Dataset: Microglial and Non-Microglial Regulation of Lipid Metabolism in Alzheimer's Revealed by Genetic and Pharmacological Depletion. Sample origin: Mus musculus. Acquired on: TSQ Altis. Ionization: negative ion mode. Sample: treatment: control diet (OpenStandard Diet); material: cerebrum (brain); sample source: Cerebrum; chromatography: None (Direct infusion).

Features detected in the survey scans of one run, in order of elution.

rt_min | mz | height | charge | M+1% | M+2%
0.03 | 508.0 | 8.3e3 | - | - | -
0.05 | 860.5 | 1.7e4 | - | - | -
0.05 | 838.6 | 1.6e4 | - | - | -
0.05 | 685.4 | 1.3e4 | - | - | -
0.05 | 634.9 | 8.2e3 | - | - | -
0.07 | 979.4 | 1.4e4 | - | - | -
0.07 | 645.7 | 9.3e3 | - | - | -
0.07 | 620.2 | 8.0e3 | - | - | -
0.07 | 540.0 | 6.4e3 | - | - | -
0.07 | 584.3 | 5.0e3 | - | - | -
0.08 | 546.5 | 2.1e4 | - | - | -
0.08 | 693.2 | 1.8e4 | - | - | -
0.08 | 631.6 | 1.6e4 | - | - | -
0.08 | 742.9 | 1.2e4 | 1 | 61 | -
0.08 | 897.7 | 1.1e4 | - | - | -
0.08 | 920.9 | 1.1e4 | - | - | -
0.08 | 595.0 | 8.4e3 | - | - | -
0.08 | 990.6 | 7.9e3 | - | - | -
0.08 | 737.7 | 6.4e3 | - | - | -
0.10 | 922.7 | 1.7e4 | - | - | -
0.10 | 982.3 | 1.3e4 | - | - | -
0.10 | 710.8 | 1.2e4 | - | - | -
0.10 | 894.8 | 1.2e4 | - | - | -
0.10 | 795.3 | 1.2e4 | - | - | -
0.10 | 726.6 | 1.2e4 | - | - | -
0.10 | 928.9 | 1.1e4 | - | - | -
0.10 | 730.2 | 9.5e3 | - | - | -
0.10 | 962.0 | 9.1e3 | - | - | -
0.10 | 524.1 | 8.8e3 | - | - | -
0.10 | 571.7 | 8.8e3 | - | - | -
0.10 | 697.4 | 8.7e3 | - | - | -
0.10 | 656.2 | 5.6e3 | - | - | -
0.12 | 845.1 | 1.6e4 | - | - | -
0.12 | 975.2 | 1.4e4 | - | - | -
0.12 | 740.3 | 1.2e4 | - | - | -
0.12 | 701.8 | 1.2e4 | - | - | -
0.12 | 767.3 | 1.2e4 | - | - | -
0.12 | 937.2 | 1.1e4 | - | - | -
0.12 | 854.3 | 1.0e4 | - | - | -
0.12 | 711.7 | 9.6e3 | - | - | -
0.12 | 592.1 | 8.9e3 | - | - | -
0.12 | 528.3 | 8.6e3 | - | - | -
0.12 | 625.0 | 7.7e3 | - | - | -
0.13 | 847.7 | 2.4e4 | - | - | -
0.13 | 637.5 | 1.6e4 | - | - | -
0.13 | 684.2 | 1.4e4 | - | - | -
0.13 | 806.1 | 1.3e4 | - | - | -
0.13 | 896.7 | 1.3e4 | - | - | -
0.13 | 971.4 | 1.1e4 | - | - | -
0.13 | 826.8 | 1.1e4 | - | - | -
0.13 | 670.0 | 1.1e4 | - | - | -
0.13 | 952.8 | 1.0e4 | - | - | -
0.13 | 630.1 | 1.0e4 | - | - | -
0.13 | 690.4 | 9.4e3 | - | - | -
0.13 | 668.0 | 8.7e3 | - | - | -
0.13 | 523.5 | 8.3e3 | - | - | -
0.15 | 682.9 | 1.9e4 | - | - | -
0.15 | 660.5 | 1.7e4 | - | - | -
0.15 | 992.1 | 1.6e4 | - | - | -
0.15 | 731.6 | 1.4e4 | - | - | -
0.15 | 845.7 | 1.2e4 | - | - | -
0.15 | 511.7 | 1.1e4 | - | - | -
0.15 | 564.2 | 9.5e3 | - | - | -
0.15 | 722.2 | 8.0e3 | - | - | -
0.15 | 644.4 | 8.0e3 | - | - | -
0.15 | 522.4 | 6.9e3 | - | - | -
0.17 | 710.3 | 2.3e4 | - | - | -
0.17 | 753.0 | 2.0e4 | - | - | -
0.17 | 928.0 | 1.8e4 | 1 | 86 | -
0.17 | 822.9 | 1.8e4 | - | - | -
0.17 | 778.9 | 1.8e4 | - | - | -
0.17 | 501.1 | 1.4e4 | - | - | -
0.17 | 673.5 | 1.4e4 | 1 | 58 | -
0.17 | 903.0 | 1.4e4 | - | - | -
0.17 | 942.4 | 1.4e4 | - | - | -
0.17 | 939.5 | 1.3e4 | - | - | -
0.17 | 536.0 | 1.3e4 | - | - | -
0.17 | 911.9 | 1.2e4 | 1 | 90 | -
0.17 | 575.6 | 1.1e4 | - | - | -
0.17 | 611.1 | 9.9e3 | - | - | -
0.17 | 706.1 | 9.9e3 | - | - | -
0.17 | 656.7 | 9.7e3 | - | - | -
0.17 | 803.6 | 8.9e3 | - | - | -
0.17 | 828.9 | 8.2e3 | - | - | -
0.18 | 887.3 | 2.5e4 | - | - | -
0.18 | 839.3 | 2.3e4 | - | - | -
0.18 | 987.7 | 1.8e4 | - | - | -
0.18 | 572.4 | 1.4e4 | - | - | -
0.18 | 622.7 | 1.3e4 | - | - | -
0.18 | 670.9 | 1.3e4 | - | - | -
0.18 | 646.8 | 9.8e3 | - | - | -
0.18 | 515.8 | 8.6e3 | - | - | -
0.18 | 759.8 | 7.0e3 | - | - | -
0.18 | 536.7 | 2.5e3 | - | - | -
0.20 | 840.2 | 2.1e4 | - | - | -
0.20 | 538.6 | 2.0e4 | - | - | -
0.20 | 544.9 | 1.9e4 | - | - | -
0.20 | 615.3 | 1.8e4 | - | - | -
0.20 | 739.8 | 1.7e4 | - | - | -
0.20 | 876.6 | 1.7e4 | - | - | -
